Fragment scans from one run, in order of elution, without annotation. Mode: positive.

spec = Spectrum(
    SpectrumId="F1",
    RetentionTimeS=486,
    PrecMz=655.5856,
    mass=[655.5897, 638.3150, 638.3036, 638.2698, 637.6192, 620.5455, 582.2831, 582.2448, 581.2262, 517.3555, 340.2875, 339.2874, 60.0653, 59.0642],
    rel_int=[100, 5, 2, 1, 2, 3, 4, 2, 1, 6, 4, 5, 3, 20]
)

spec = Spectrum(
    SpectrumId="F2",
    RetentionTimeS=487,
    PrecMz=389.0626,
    mass=[389.0644, 371.0558, 195.0361, 134.9792, 116.9685],
    rel_int=[6, 17, 100, 3, 24]
)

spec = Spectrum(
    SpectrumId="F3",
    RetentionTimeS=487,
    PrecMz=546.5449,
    mass=[546.5445, 511.3491, 449.3851, 403.2211, 347.3141, 347.2952, 333.3018, 151.0966, 133.0911, 89.0616],
    rel_int=[100, 5, 7, 4, 2, 3, 15, 40, 2, 5]
)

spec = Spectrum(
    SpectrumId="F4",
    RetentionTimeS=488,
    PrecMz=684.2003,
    mass=[684.2010, 489.0533, 429.0885, 400.9838, 359.0294, 355.0693, 341.0180, 295.1031, 281.0505, 266.9997, 221.0841, 207.0314, 147.0657],
    rel_int=[100, 1, 36, 3, 2, 16, 22, 1, 4, 3, 6, 3, 2]
)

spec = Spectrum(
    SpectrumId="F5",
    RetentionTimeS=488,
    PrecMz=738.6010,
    mass=[721.4923, 703.4978, 703.4766, 678.5026, 678.4586, 591.5383, 577.5215, 563.5048, 549.4958, 479.3721, 467.3784, 465.3515, 369.3636, 369.3419],
    rel_int=[9, 17, 68, 58, 42, 31, 15, 34, 45, 7, 62, 100, 12, 25]
)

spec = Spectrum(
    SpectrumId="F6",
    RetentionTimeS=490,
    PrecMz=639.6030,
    mass=[622.5464, 604.5384, 340.2932, 339.2904],
    rel_int=[5, 100, 23, 20]
)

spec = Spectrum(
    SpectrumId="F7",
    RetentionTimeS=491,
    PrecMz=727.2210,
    mass=[727.2249, 644.5500, 454.3736, 253.0818, 59.0630],
    rel_int=[100, 1, 1, 3, 12]
)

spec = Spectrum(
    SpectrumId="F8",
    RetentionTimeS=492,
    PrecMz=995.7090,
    mass=[995.7089, 801.6820, 184.0731],
    rel_int=[22, 100, 13]
)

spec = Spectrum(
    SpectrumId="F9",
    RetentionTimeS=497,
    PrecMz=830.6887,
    mass=[830.6953, 824.6748, 823.6655, 812.6831, 772.6074, 668.6515, 650.6362, 649.6315, 648.6224, 634.6313, 632.6227, 631.6215, 630.6165, 265.2729, 264.2689, 185.0762, 184.0736],
    rel_int=[100, 1, 4, 48, 2, 14, 17, 3, 2, 1, 12, 3, 2, 3, 3, 2, 11]
)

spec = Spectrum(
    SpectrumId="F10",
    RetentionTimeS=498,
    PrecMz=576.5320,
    mass=[576.5290, 559.3796, 550.6257, 496.4102, 382.2342, 382.2035, 298.3525, 298.3416, 236.2395],
    rel_int=[100, 3, 48, 3, 2, 3, 2, 2, 2]
)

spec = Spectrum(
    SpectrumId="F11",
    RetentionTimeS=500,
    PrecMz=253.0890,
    mass=[253.0894, 195.0364, 134.9783, 116.9680, 59.0631],
    rel_int=[11, 100, 5, 65, 41]
)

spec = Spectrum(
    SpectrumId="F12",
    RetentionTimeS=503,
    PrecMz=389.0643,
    mass=[389.0680, 371.0555, 195.0364, 134.9785, 116.9683],
    rel_int=[7, 18, 100, 3, 26]
)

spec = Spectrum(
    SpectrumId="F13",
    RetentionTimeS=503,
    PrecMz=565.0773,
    mass=[565.0831, 371.0535, 329.0080, 195.0370],
    rel_int=[10, 100, 13, 20]
)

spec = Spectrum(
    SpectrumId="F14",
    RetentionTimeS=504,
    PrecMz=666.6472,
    mass=[666.6391, 649.5475, 648.8002, 648.6665, 648.6246, 631.5967, 631.5644, 631.5384, 630.6013, 621.3185, 561.4982, 534.5222, 378.2584, 369.3504, 369.3368, 339.2972, 311.2953, 298.2748, 282.2729, 264.2646, 263.2480, 59.0624],
    rel_int=[100, 6, 1, 1, 25, 2, 12, 5, 3, 1, 1, 1, 1, 3, 2, 1, 11, 1, 1, 1, 2, 4]
)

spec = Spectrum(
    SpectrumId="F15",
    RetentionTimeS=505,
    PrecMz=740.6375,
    mass=[740.6335, 551.5007, 467.3720, 453.3513, 439.3469, 239.2329],
    rel_int=[100, 36, 94, 5, 4, 4]
)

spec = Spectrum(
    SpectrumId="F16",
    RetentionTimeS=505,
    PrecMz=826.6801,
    mass=[826.6696, 816.7076, 815.6943, 778.6071, 654.6114, 184.0730],
    rel_int=[100, 7, 99, 30, 15, 35]
)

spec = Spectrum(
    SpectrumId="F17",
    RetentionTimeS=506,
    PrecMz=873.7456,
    mass=[873.7468, 815.6964, 184.0732],
    rel_int=[13, 100, 15]
)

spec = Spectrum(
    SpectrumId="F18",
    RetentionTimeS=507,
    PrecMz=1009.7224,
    mass=[1009.7225, 815.6960, 184.0735],
    rel_int=[20, 100, 12]
)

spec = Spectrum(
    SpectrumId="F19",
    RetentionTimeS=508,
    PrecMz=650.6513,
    mass=[632.6270, 615.5306, 614.6163, 284.2847, 282.2793, 266.2691, 265.2708, 264.2791, 264.2658],
    rel_int=[100, 3, 8, 3, 3, 5, 18, 3, 9]
)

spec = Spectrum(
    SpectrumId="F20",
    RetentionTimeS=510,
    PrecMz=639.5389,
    mass=[639.5459, 622.6284, 622.3091, 621.6304, 604.5845, 604.5338, 598.4492, 566.2424, 510.1927, 445.1548, 355.3404, 340.2985, 340.2788, 339.2874, 313.2704, 312.2995, 284.2571, 195.0388, 59.0634],
    rel_int=[100, 6, 57, 10, 4, 85, 6, 9, 17, 3, 6, 19, 3, 13, 4, 9, 4, 3, 23]
)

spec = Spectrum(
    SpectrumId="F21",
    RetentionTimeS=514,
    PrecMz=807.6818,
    mass=[807.6791, 790.5681, 748.5994, 748.5522, 748.5303, 747.5948, 747.5761, 666.4698, 645.6001, 645.5340, 624.5697, 624.5501, 624.5133, 602.5479, 534.4551, 534.4214, 534.3931, 508.4063, 507.4156, 507.3791, 385.2767, 308.2931, 185.0742, 184.0719, 146.9799, 59.0747, 59.0635],
    rel_int=[100, 1, 2, 4, 4, 1, 2, 1, 3, 1, 4, 1, 1, 1, 2, 2, 1, 2, 1, 1, 2, 3, 4, 15, 1, 1, 7]
)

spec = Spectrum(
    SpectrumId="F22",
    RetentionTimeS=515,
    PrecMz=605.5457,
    mass=[605.5536, 588.3904, 587.5989, 587.5760, 575.6110, 411.0429, 335.1722, 305.1287, 283.2861, 282.2801, 279.1132, 265.2699, 264.2883, 264.2650, 254.2477, 253.2725, 237.2379, 236.2397, 224.2418, 217.0130, 215.1450, 195.0431, 95.0887, 83.0858, 71.0875],
    rel_int=[100, 1, 7, 3, 2, 7, 2, 1, 2, 1, 3, 9, 2, 8, 4, 1, 7, 10, 2, 5, 1, 1, 1, 1, 1]
)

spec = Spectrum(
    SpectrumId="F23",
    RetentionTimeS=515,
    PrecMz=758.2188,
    mass=[758.2192, 755.7778, 503.1070, 475.0019, 429.0883, 415.0362, 359.0271, 355.0693, 341.0172, 326.9656, 299.0608, 295.1021, 281.0512, 266.9988, 221.0839, 207.0314, 184.0729, 147.0652],
    rel_int=[100, 1, 18, 1, 13, 8, 1, 8, 12, 2, 3, 1, 22, 1, 5, 2, 1, 2]
)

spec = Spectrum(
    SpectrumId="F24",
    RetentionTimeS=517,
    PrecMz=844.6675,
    mass=[844.6703, 837.6852, 792.6260, 786.5969, 778.6215, 682.6589, 672.6217, 644.5921, 196.0385, 195.0354, 184.0725],
    rel_int=[100, 4, 1, 13, 1, 2, 1, 1, 1, 5, 12]
)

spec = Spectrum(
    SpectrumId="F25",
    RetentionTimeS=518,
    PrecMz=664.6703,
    mass=[664.6667, 662.5484, 647.6859, 647.6513, 647.5477, 647.5189, 646.6331, 629.5422, 628.6417, 628.6226, 608.3886, 606.6140, 588.6064, 496.2608, 439.2011, 280.2936, 279.2862, 278.2845, 266.2914, 59.0630],
    rel_int=[100, 1, 1, 2, 4, 1, 16, 4, 2, 2, 1, 4, 2, 2, 1, 2, 3, 3, 1, 14]
)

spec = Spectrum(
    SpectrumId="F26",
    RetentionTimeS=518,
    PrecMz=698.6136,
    mass=[681.5529, 681.4939, 680.6819, 680.6491, 662.6537, 551.4863, 369.3507, 369.3300, 295.2363, 277.2198, 207.2110, 179.1818, 175.1450, 165.1562],
    rel_int=[5, 10, 7, 17, 7, 10, 100, 4, 7, 5, 5, 5, 11, 10]
)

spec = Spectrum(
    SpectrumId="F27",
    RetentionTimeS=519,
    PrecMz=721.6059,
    mass=[645.6364, 604.5954, 580.5364, 59.0913, 59.0640],
    rel_int=[55, 31, 100, 7, 85]
)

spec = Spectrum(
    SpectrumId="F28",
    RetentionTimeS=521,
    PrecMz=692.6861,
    mass=[675.6327, 675.5795, 674.6522, 674.6243, 657.6038, 657.5723, 577.5104, 395.3466, 393.3209, 339.2894, 337.2706, 264.2687, 59.0627],
    rel_int=[4, 38, 30, 11, 28, 100, 10, 33, 14, 19, 39, 21, 34]
)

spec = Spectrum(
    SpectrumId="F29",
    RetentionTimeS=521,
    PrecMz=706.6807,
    mass=[706.6777, 704.4184, 689.5724, 671.5697, 648.6276, 630.6182, 607.6174, 601.5122, 591.5759, 573.4788, 547.4662, 433.3354, 433.3126, 411.3472, 409.3366, 407.3138, 385.3414, 339.2878, 333.2750, 262.2533, 184.0732, 161.1331, 59.0630],
    rel_int=[100, 1, 2, 2, 2, 3, 1, 1, 1, 1, 1, 1, 1, 1, 3, 2, 1, 2, 2, 1, 1, 1, 11]
)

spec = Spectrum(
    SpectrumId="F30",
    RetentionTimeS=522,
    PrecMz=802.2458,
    mass=[802.2421, 219.1743, 185.0726, 184.0740, 125.0035, 59.0624],
    rel_int=[100, 4, 3, 56, 3, 10]
)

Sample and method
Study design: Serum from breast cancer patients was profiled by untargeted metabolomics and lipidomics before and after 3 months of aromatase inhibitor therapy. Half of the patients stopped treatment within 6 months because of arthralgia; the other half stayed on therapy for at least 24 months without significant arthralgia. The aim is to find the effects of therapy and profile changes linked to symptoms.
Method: positive mode
Run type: pooled QC
Title: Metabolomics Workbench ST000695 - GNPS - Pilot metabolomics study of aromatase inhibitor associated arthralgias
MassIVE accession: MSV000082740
